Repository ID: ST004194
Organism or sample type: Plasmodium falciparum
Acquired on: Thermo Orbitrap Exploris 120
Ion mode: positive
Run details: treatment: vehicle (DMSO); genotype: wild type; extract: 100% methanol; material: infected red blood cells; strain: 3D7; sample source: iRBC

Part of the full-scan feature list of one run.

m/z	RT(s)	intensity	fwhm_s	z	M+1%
571.309	572	3.5e5	17	-	-
248.124	572	2.8e5	21	-	-
343.170	572	2.2e5	11	-	-
212.089	573	8.6e5	20	-	-
146.081	573	3.9e5	18	-	-
472.252	573	3.0e5	11	-	-
332.076	574	1.1e6	13	-	-
440.262	574	6.8e5	18	-	-
340.249	574	5.7e5	10	-	-
329.174	574	2.5e5	12	-	-
735.262	574	2.3e5	14	-	-
543.164	574	2.3e5	13	-	-
445.165	575	8.6e5	33	-	-
149.128	575	7.2e5	52	-	-
244.079	575	3.3e5	28	-	-
300.155	575	2.5e5	19	-	-
104.071	576	2.3e6	5	-	-
173.137	576	7.0e5	13	-	-
684.382	576	3.1e5	5	-	-
333.169	576	2.3e5	44	-	-
212.090	577	8.5e5	6	-	-
242.158	577	5.2e5	12	-	-
375.224	577	3.2e5	15	-	-
125.071	577	2.3e5	80	-	-
428.178	578	1.2e6	12	1	18
194.118	578	9.6e5	77	-	-
214.099	578	7.0e5	15	-	-
760.646	578	5.5e5	11	-	-
189.123	578	5.0e5	12	-	-
147.076	578	3.0e5	14	-	-
231.170	578	2.7e5	34	-	-
314.085	578	2.6e5	11	-	-
119.083	578	2.4e5	9	-	-
733.256	578	2.2e6	12	1	41
213.123	578	1.1e6	105	1	18
245.186	578	8.6e5	51	-	-
274.092	578	6.4e5	16	-	-
412.797	578	4.0e5	8	-	-
500.297	578	3.9e5	13	-	-
633.263	578	3.8e5	15	-	-
147.113	578	3.8e5	22	-	-
512.239	578	3.5e5	12	-	-
195.123	578	3.4e5	42	-	-
614.181	578	3.1e5	41	-	-
207.098	578	3.1e5	16	-	-
391.183	578	3.0e5	14	-	-
827.265	578	2.9e5	9	-	-
228.196	578	2.3e5	64	-	-
454.367	578	2.3e5	13	-	-
842.345	578	2.2e5	59	-	-
301.151	579	6.7e5	14	-	-
679.549	579	4.8e5	19	-	-
174.039	579	4.1e5	12	-	-
227.183	579	4.0e5	26	-	-
124.087	579	2.4e5	80	-	-
796.590	579	2.2e5	14	-	-
760.536	580	6.2e5	25	-	-
855.351	580	3.5e5	13	-	-
570.423	580	3.3e5	14	-	-
684.683	581	4.3e5	7	-	-
190.013	581	2.2e5	13	-	-
162.076	581	2.1e5	47	-	-
244.129	582	1.0e6	16	-	-
340.273	582	6.6e5	26	-	-
760.759	582	5.4e5	5	-	-
526.373	582	4.9e5	10	-	-
243.109	582	3.9e5	13	-	-
246.134	582	2.3e5	62	-	-
278.117	583	1.7e6	16	1	11
230.158	583	4.0e5	15	-	-
342.265	584	2.7e5	26	-	-
855.224	584	2.4e5	5	-	-
370.172	584	2.3e5	14	-	-
513.126	586	6.8e5	15	-	-
760.312	586	6.8e5	4	-	-
267.120	586	5.0e5	9	-	-
117.068	587	5.6e5	12	-	-
257.067	587	3.8e5	12	-	-
213.178	587	3.1e5	6	-	-
768.554	587	2.4e5	8	-	-
116.077	587	2.4e5	8	-	-
174.128	587	2.2e5	22	-	-
116.068	588	1.3e6	9	-	-
223.634	588	5.4e5	16	-	-
116.076	588	4.3e5	11	-	-
488.297	588	3.7e5	11	-	-
198.149	588	3.0e5	34	-	-
474.104	588	2.5e5	15	-	-
370.164	588	2.4e5	10	-	-
342.239	588	7.1e5	12	-	-
133.133	588	6.5e5	103	-	-
498.281	588	3.2e5	14	-	-
679.550	589	4.7e5	29	-	-
231.134	589	4.1e5	37	-	-
247.058	589	3.9e5	16	-	-
329.154	589	2.7e5	15	-	-
188.201	589	2.4e5	52	-	-
173.092	590	1.0e6	17	-	-
116.075	591	3.1e5	15	-	-
481.246	591	2.3e5	5	-	-
